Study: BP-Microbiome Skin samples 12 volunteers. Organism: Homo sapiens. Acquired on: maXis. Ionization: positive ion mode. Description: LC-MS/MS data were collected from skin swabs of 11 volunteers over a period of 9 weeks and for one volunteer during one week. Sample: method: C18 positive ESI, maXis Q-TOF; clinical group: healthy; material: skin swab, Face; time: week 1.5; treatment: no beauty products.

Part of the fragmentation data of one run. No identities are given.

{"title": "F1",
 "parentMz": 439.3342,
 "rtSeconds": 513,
 "data": {"87.9788": 20, "107.9642": 20, "149.0576": 64, "150.0612": 22, "184.8832": 19, "211.1015": 27, "229.1575": 18, "245.0267": 18, "255.1334": 18, "255.2312": 100, "346.7810": 18, "376.3811": 19, "421.2845": 23, "439.3323": 75}}

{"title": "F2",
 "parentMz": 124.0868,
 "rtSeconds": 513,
 "data": {"107.0614": 36, "124.0840": 100}}

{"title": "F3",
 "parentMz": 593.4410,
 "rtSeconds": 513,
 "data": {"107.9601": 40, "131.0768": 39, "133.0857": 42, "139.1123": 39, "140.0729": 46, "144.0774": 39, "199.1222": 44, "243.1384": 42, "337.3063": 97, "356.2441": 41, "440.7145": 41, "502.2449": 43, "524.3808": 41, "584.9316": 100}}

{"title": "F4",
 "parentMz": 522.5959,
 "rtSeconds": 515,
 "data": {"87.0414": 22, "133.0850": 27, "135.1131": 22, "155.1390": 24, "194.1378": 28, "208.1339": 24, "272.7027": 26, "273.1592": 26, "298.3482": 23, "301.7110": 35, "311.2893": 35, "320.1795": 25, "344.7808": 22, "522.5933": 100}}

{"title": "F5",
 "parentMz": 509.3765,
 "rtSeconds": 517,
 "data": {"89.0559": 69, "90.9763": 68, "111.0704": 93, "117.0873": 69, "122.0191": 72, "285.8149": 70, "336.7975": 77, "342.3094": 68, "345.7607": 84, "421.3147": 67, "465.3734": 100, "465.7961": 69, "507.3482": 65, "509.3695": 78}}

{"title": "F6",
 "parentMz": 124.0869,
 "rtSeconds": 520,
 "data": {"107.0595": 24, "124.0855": 100}}

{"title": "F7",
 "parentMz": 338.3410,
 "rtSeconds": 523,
 "data": {"80.9465": 39, "90.9726": 37, "114.0931": 47, "121.0986": 30, "123.1197": 40, "137.1291": 38, "163.1491": 41, "165.1638": 41, "183.1820": 32, "184.8864": 32, "240.2370": 36, "296.1440": 39, "321.2629": 39, "338.3377": 100}}

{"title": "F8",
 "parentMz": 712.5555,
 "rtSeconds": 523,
 "data": {"135.1089": 27, "157.1143": 29, "177.1104": 28, "255.2282": 30, "269.2469": 41, "325.3124": 93, "326.3069": 55, "347.2152": 28, "441.1540": 30, "573.6660": 27, "578.4756": 30, "595.8505": 33, "710.5218": 39, "712.5555": 100}}

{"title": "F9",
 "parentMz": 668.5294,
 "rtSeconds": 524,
 "data": {"99.0729": 17, "133.0863": 24, "168.0323": 16, "171.1363": 25, "243.0241": 16, "299.2926": 18, "325.3108": 100, "326.3121": 67, "340.8177": 19, "363.1291": 16, "394.3280": 17, "506.7869": 16, "651.5037": 23, "668.5377": 53}}

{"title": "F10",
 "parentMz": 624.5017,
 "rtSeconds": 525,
 "data": {"101.0634": 15, "147.9981": 11, "171.1439": 13, "185.1023": 14, "189.1160": 13, "208.9036": 13, "227.2207": 13, "289.2766": 14, "313.2740": 12, "325.3071": 100, "326.2942": 13, "327.2367": 12, "457.3325": 13, "624.4964": 19}}

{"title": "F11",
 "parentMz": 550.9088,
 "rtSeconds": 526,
 "data": {"97.1039": 71, "115.1101": 49, "117.0897": 44, "173.1539": 68, "174.1493": 43, "185.1402": 50, "189.1187": 59, "231.1966": 46, "242.8441": 45, "256.9530": 46, "298.3472": 63, "301.2233": 50, "548.4700": 53, "548.6071": 100}}

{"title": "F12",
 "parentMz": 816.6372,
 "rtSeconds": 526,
 "data": {"193.1174": 79, "248.0233": 90, "287.2043": 100, "344.1356": 84, "439.6637": 81, "463.3423": 84, "494.6777": 95, "526.7191": 89, "642.4025": 84, "645.4141": 100, "673.4336": 98, "768.2491": 81, "784.8739": 94, "799.4155": 94}}

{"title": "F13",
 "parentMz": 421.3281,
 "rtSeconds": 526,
 "data": {"149.0180": 17, "149.0374": 17, "184.8887": 22, "195.1198": 19, "213.2502": 20, "253.1148": 20, "306.2449": 21, "307.1152": 22, "307.8578": 17, "374.8132": 17, "376.0882": 23, "383.1842": 17, "411.7391": 17, "421.3237": 100}}

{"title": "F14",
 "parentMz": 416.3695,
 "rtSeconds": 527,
 "data": {"85.0298": 32, "91.0046": 25, "123.1115": 31, "143.1103": 24, "161.1237": 22, "163.0015": 24, "165.1634": 30, "191.1581": 28, "239.2354": 100, "241.2305": 25, "396.4153": 28, "399.0431": 23, "399.3531": 29, "414.2693": 33}}

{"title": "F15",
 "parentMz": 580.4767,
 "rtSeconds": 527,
 "data": {"95.0869": 36, "125.0571": 35, "217.1581": 31, "286.2516": 30, "325.3083": 100, "326.2974": 48, "326.3044": 31, "406.7443": 29, "510.3907": 27, "534.5267": 29, "562.7468": 47, "563.7234": 28, "578.4254": 43, "580.4808": 69}}

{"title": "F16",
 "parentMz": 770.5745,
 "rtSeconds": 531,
 "data": {"95.0871": 66, "117.0895": 100, "133.0876": 52, "184.8875": 58, "238.8922": 55, "242.2314": 64, "281.2458": 56, "284.1872": 53, "309.2620": 56, "339.3136": 58, "372.7307": 53, "460.3694": 58, "753.8214": 55, "760.7746": 55}}

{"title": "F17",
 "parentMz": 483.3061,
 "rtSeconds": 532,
 "data": {"148.9382": 14, "158.9612": 13, "184.8756": 12, "201.9576": 12, "203.0552": 12, "346.7745": 15, "354.7981": 14, "362.7583": 11, "423.7586": 11, "434.7928": 12, "446.7375": 13, "451.4136": 12, "480.3951": 14, "483.3061": 100}}

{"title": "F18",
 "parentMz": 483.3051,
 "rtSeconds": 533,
 "data": {"109.1096": 9, "121.1006": 8, "127.1466": 10, "150.9316": 8, "183.2142": 8, "184.8834": 10, "218.1671": 10, "223.1725": 11, "307.8963": 8, "381.3382": 8, "459.7336": 9, "464.7213": 9, "481.3556": 10, "483.3112": 100}}

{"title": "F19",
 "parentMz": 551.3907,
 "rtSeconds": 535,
 "data": {"168.0322": 16, "207.1631": 17, "257.1730": 15, "297.3386": 17, "298.3397": 38, "344.7850": 19, "414.7701": 16, "429.3787": 16, "537.0016": 17, "548.6072": 22, "548.8931": 16, "549.3795": 21, "549.6074": 25, "551.3915": 100}}

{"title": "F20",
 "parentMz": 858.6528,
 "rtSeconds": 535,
 "data": {"133.0844": 25, "143.1056": 27, "182.0909": 16, "221.1517": 15, "233.1746": 14, "242.1940": 15, "283.2605": 54, "284.2687": 19, "339.3215": 100, "340.3286": 15, "429.3706": 15, "522.7709": 16, "797.3710": 15, "858.6470": 35}}

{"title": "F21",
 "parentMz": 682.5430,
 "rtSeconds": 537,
 "data": {"101.0635": 80, "133.1013": 90, "184.8808": 78, "231.1242": 68, "272.2047": 75, "288.8341": 68, "308.8272": 72, "339.3167": 94, "340.3181": 100, "457.2990": 80, "509.7987": 72, "519.2456": 84, "548.4745": 70, "570.7267": 77}}

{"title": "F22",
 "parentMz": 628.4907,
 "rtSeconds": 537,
 "data": {"107.0826": 40, "117.0852": 36, "196.1370": 62, "197.1386": 38, "221.1637": 47, "244.1564": 70, "252.2429": 42, "274.1794": 38, "275.2008": 37, "283.2864": 39, "552.4904": 41, "625.4059": 51, "626.5079": 75, "628.4908": 100}}

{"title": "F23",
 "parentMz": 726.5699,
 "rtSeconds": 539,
 "data": {"133.0818": 7, "164.9209": 7, "171.1359": 11, "184.8862": 7, "255.2295": 15, "339.3259": 100, "340.3327": 11, "472.4200": 8, "571.8763": 7, "592.4846": 7, "724.5422": 23, "724.6994": 7, "724.9241": 6, "726.5765": 70}}

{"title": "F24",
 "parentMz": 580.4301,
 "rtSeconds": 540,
 "data": {"81.0305": 44, "107.9664": 43, "115.1102": 100, "173.1502": 78, "231.1967": 59, "233.1908": 43, "272.2087": 43, "272.2148": 48, "312.2300": 43, "338.2204": 49, "446.3798": 46, "577.4076": 81, "578.4158": 50, "580.4238": 57}}

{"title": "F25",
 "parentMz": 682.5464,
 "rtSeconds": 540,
 "data": {"117.0940": 9, "127.8271": 8, "171.1380": 9, "190.9004": 7, "255.2404": 8, "284.2675": 7, "339.3236": 100, "340.3278": 37, "665.5167": 25, "666.5208": 13, "667.5203": 8, "680.4974": 9, "680.5535": 7, "682.5449": 74}}

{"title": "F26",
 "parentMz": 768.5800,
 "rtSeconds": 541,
 "data": {"173.0796": 51, "239.1477": 46, "255.1660": 54, "283.2612": 85, "284.1475": 45, "313.2151": 42, "316.9874": 51, "343.3000": 61, "394.2616": 48, "437.1883": 49, "766.2580": 43, "767.0121": 59, "767.0506": 45, "768.5793": 100}}

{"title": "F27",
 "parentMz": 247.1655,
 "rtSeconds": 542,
 "data": {"80.9483": 28, "89.0733": 20, "124.0844": 100, "135.9700": 36, "190.9774": 23, "191.1147": 36, "206.1349": 42, "212.1376": 29}}

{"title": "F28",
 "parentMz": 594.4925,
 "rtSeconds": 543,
 "data": {"151.1053": 19, "173.1238": 18, "209.1080": 16, "216.0993": 18, "243.1172": 19, "282.2369": 22, "323.2148": 17, "339.3239": 100, "339.3697": 18, "340.3230": 23, "409.7495": 16, "545.4482": 16, "577.4789": 21, "594.4903": 64}}

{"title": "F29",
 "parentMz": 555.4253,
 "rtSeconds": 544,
 "data": {"91.0636": 29, "142.9342": 21, "208.8838": 21, "264.2704": 24, "267.1935": 24, "299.0624": 25, "299.2996": 24, "386.7382": 22, "427.8401": 27, "453.2992": 20, "519.4425": 25, "537.4225": 39, "553.6455": 24, "555.4196": 100}}

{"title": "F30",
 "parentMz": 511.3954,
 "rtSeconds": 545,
 "data": {"107.0843": 21, "142.9382": 79, "153.0936": 27, "160.9501": 21, "166.1719": 29, "190.8947": 20, "203.1827": 26, "296.8936": 23, "331.0893": 19, "344.8558": 19, "389.3307": 23, "495.3687": 21, "509.3736": 25, "511.4013": 100}}

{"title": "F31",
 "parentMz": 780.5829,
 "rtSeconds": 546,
 "data": {"115.0784": 56, "118.0985": 60, "175.1323": 56, "227.1942": 100, "243.1590": 98, "253.1027": 58, "255.2261": 54, "327.7590": 79, "391.3555": 80, "446.8341": 57, "447.2881": 89, "505.3428": 61, "546.8328": 87, "772.3888": 73}}

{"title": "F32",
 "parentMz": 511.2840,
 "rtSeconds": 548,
 "data": {"101.0635": 11, "132.9913": 9, "142.9368": 100, "144.9322": 11, "147.1168": 11, "160.9501": 12, "183.9656": 11, "195.1395": 9, "279.8438": 10, "291.2209": 10, "317.9714": 9, "395.2561": 10, "489.8132": 10, "494.4527": 9}}

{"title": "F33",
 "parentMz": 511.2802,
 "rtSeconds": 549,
 "data": {"98.1017": 9, "113.0633": 10, "142.9365": 100, "143.1175": 11, "144.9342": 14, "145.0623": 9, "177.1170": 10, "181.1613": 9, "212.1313": 9, "216.9147": 9, "285.8752": 10, "352.8120": 10, "465.3954": 9, "511.2730": 13}}

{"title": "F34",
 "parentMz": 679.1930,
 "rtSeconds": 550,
 "data": {"142.9370": 100, "144.9355": 25, "203.1286": 29, "241.2206": 27, "264.8418": 25, "279.1856": 31, "310.8685": 32, "369.1008": 35, "511.2863": 46, "512.2736": 26, "529.2954": 44, "663.7753": 25, "676.4657": 30, "677.4516": 26}}

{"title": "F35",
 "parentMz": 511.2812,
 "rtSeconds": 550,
 "data": {"142.9381": 100, "144.9352": 14, "160.9475": 19, "162.9078": 6, "190.9056": 12, "283.1961": 7, "365.1815": 7, "370.3663": 10, "376.8833": 8, "381.3269": 7, "381.7890": 7, "465.3780": 7, "503.8152": 8, "511.2820": 27}}

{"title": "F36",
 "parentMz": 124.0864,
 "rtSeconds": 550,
 "data": {"105.1164": 11, "124.0869": 100}}

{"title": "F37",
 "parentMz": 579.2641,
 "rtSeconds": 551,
 "data": {"107.9665": 23, "142.9346": 20, "164.9212": 100, "182.9236": 24, "208.9096": 19, "210.9227": 33, "227.1980": 21, "228.2050": 21, "442.8631": 22, "462.7054": 20, "511.3215": 21, "576.3446": 19, "576.9461": 19, "577.5097": 20}}

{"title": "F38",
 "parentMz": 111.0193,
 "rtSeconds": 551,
 "data": {"97.0081": 90, "106.0130": 100, "109.0205": 31}}

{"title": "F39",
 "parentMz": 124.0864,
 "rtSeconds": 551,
 "data": {"123.0896": 7, "123.9592": 3, "123.9857": 8, "124.0317": 8, "124.0869": 100}}

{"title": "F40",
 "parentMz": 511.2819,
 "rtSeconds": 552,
 "data": {"114.8395": 17, "115.9479": 17, "142.9377": 100, "160.9437": 22, "177.1092": 16, "211.1423": 19, "285.8081": 16, "293.1715": 17, "362.7731": 21, "381.3229": 18, "381.3501": 16, "485.7302": 17, "508.5683": 19, "511.2888": 58}}

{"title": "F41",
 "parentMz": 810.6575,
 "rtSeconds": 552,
 "data": {"108.0822": 27, "115.1145": 32, "145.1208": 100, "173.1446": 28, "215.1883": 26, "240.1597": 29, "255.2260": 45, "289.2384": 26, "289.2735": 32, "309.2130": 31, "361.2912": 28, "752.5282": 33, "808.5424": 29, "808.5945": 27}}

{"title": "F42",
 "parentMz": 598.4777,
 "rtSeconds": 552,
 "data": {"116.0678": 30, "144.9380": 25, "158.9134": 30, "159.1290": 35, "227.9197": 29, "256.2305": 24, "291.2175": 25, "334.2654": 35, "347.1926": 25, "350.2746": 43, "404.2868": 26, "438.3896": 33, "564.2341": 24, "598.4794": 100}}

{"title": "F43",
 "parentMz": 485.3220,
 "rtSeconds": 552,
 "data": {"184.8754": 6, "215.2000": 7, "284.2106": 9, "310.9178": 8, "319.0004": 8, "369.3474": 6, "369.3547": 7, "370.3548": 7, "373.9559": 7, "456.2751": 9, "457.7838": 6, "465.4333": 12, "483.3497": 7, "485.3232": 100}}

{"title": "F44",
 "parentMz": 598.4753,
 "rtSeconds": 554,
 "data": {"95.0851": 45, "135.1134": 44, "142.0907": 69, "226.9607": 55, "240.1535": 59, "292.1646": 55, "350.2626": 68, "350.2998": 50, "404.7224": 43, "430.9291": 50, "577.5093": 43, "581.2296": 48, "582.4645": 43, "598.4708": 100}}

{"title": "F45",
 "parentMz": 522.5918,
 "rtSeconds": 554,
 "data": {"117.0916": 17, "168.0335": 17, "171.1388": 15, "190.9014": 15, "252.8757": 18, "271.3164": 18, "338.9300": 17, "381.3212": 26, "382.3405": 21, "479.3949": 15, "492.4830": 15, "506.7552": 15, "507.4088": 15, "522.5963": 100}}

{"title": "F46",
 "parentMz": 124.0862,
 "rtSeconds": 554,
 "data": {"83.0580": 8, "124.0857": 100}}

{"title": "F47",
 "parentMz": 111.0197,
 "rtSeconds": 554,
 "data": {"97.0100": 94, "97.9482": 52, "98.9581": 100, "100.0090": 74, "107.0107": 97, "108.9540": 46}}

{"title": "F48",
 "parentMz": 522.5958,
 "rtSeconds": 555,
 "data": {"113.1310": 11, "190.9003": 21, "220.9657": 11, "267.1543": 12, "295.0944": 13, "298.3631": 16, "314.1581": 12, "352.8047": 13, "352.9989": 11, "355.1086": 11, "363.7582": 14, "513.3599": 13, "520.4059": 11, "522.5933": 100}}

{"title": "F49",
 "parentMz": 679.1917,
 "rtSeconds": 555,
 "data": {"142.9395": 100, "190.9248": 34, "242.2128": 27, "255.2293": 30, "262.8792": 34, "264.8535": 92, "283.2629": 28, "310.8582": 73, "312.0966": 34, "431.7675": 31, "439.2048": 35, "445.8635": 35, "510.5710": 33, "530.2843": 28}}

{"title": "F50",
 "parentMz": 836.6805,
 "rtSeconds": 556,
 "data": {"89.0601": 32, "123.1131": 25, "175.1308": 32, "185.1245": 26, "185.1434": 29, "242.2194": 31, "253.2164": 43, "255.1659": 25, "281.2505": 100, "386.7933": 26, "392.2391": 25, "701.4868": 27, "757.0133": 32, "836.6777": 71}}

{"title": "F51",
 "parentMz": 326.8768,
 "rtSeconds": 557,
 "data": {"90.9803": 100, "152.0087": 39, "153.9092": 37, "158.9666": 72, "184.8975": 15, "194.8680": 32, "233.8985": 25, "251.9154": 38, "260.9496": 24, "261.8990": 42, "271.1536": 32, "279.9078": 20, "280.8532": 31, "309.9834": 29}}

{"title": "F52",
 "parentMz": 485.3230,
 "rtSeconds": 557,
 "data": {"168.0354": 12, "184.8948": 11, "203.8921": 14, "218.9202": 18, "284.8073": 14, "298.9255": 13, "309.3327": 16, "328.7645": 12, "350.7885": 12, "352.7982": 14, "369.3465": 13, "420.7772": 15, "465.4604": 11, "485.3220": 100}}

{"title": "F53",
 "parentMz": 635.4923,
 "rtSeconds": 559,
 "data": {"99.0770": 47, "115.1296": 52, "173.1525": 98, "208.9041": 42, "214.1837": 45, "222.8821": 41, "226.9534": 100, "233.0173": 45, "269.1666": 52, "272.1985": 42, "301.8331": 47, "330.2255": 60, "462.8044": 42, "626.9838": 43}}

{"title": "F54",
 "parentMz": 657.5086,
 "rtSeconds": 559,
 "data": {"89.0620": 66, "177.1091": 76, "184.8838": 100, "190.9036": 72, "266.2133": 70, "279.6913": 70, "284.0401": 66, "343.7752": 66, "382.7728": 73, "403.3606": 70, "510.3292": 70, "528.7161": 71, "584.1317": 84, "655.5010": 69}}

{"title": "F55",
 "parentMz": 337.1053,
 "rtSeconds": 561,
 "data": {"142.9394": 100, "174.9834": 62, "181.9491": 77, "205.9949": 11, "224.9613": 92, "230.9673": 100, "280.1535": 53, "291.8763": 57}}

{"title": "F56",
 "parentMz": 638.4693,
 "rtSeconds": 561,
 "data": {"115.1083": 100, "118.0965": 53, "175.1309": 52, "185.1408": 51, "214.1451": 96, "231.1984": 45, "233.1828": 57, "248.9831": 48, "272.2027": 49, "366.2962": 46, "375.2072": 50, "428.3180": 52, "629.9647": 45, "635.4886": 49}}

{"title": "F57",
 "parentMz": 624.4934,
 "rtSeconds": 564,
 "data": {"81.0732": 28, "93.0699": 31, "104.0082": 28, "161.1360": 28, "196.1361": 30, "212.1713": 28, "213.1715": 35, "278.1960": 48, "308.2139": 42, "313.2734": 27, "363.2379": 28, "407.3292": 29, "621.5670": 31, "624.5011": 100}}

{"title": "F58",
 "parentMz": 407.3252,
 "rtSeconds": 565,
 "data": {"90.9741": 33, "93.9272": 48, "96.9216": 49, "118.9594": 43, "198.0965": 45, "240.8862": 35, "241.8935": 43, "243.9323": 43, "327.2217": 48, "371.3529": 35, "389.3332": 46, "390.3458": 37, "405.2655": 33, "407.3254": 100}}

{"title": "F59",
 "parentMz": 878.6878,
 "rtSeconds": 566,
 "data": {"146.1105": 20, "205.2249": 20, "245.2354": 18, "252.8809": 18, "253.2149": 21, "255.2307": 38, "256.2326": 27, "281.2495": 87, "282.2425": 19, "311.2892": 36, "351.2006": 20, "369.3680": 19, "876.0197": 24, "878.6924": 100}}

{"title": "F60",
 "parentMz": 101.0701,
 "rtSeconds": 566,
 "data": {"90.5652": 60, "101.0714": 100}}
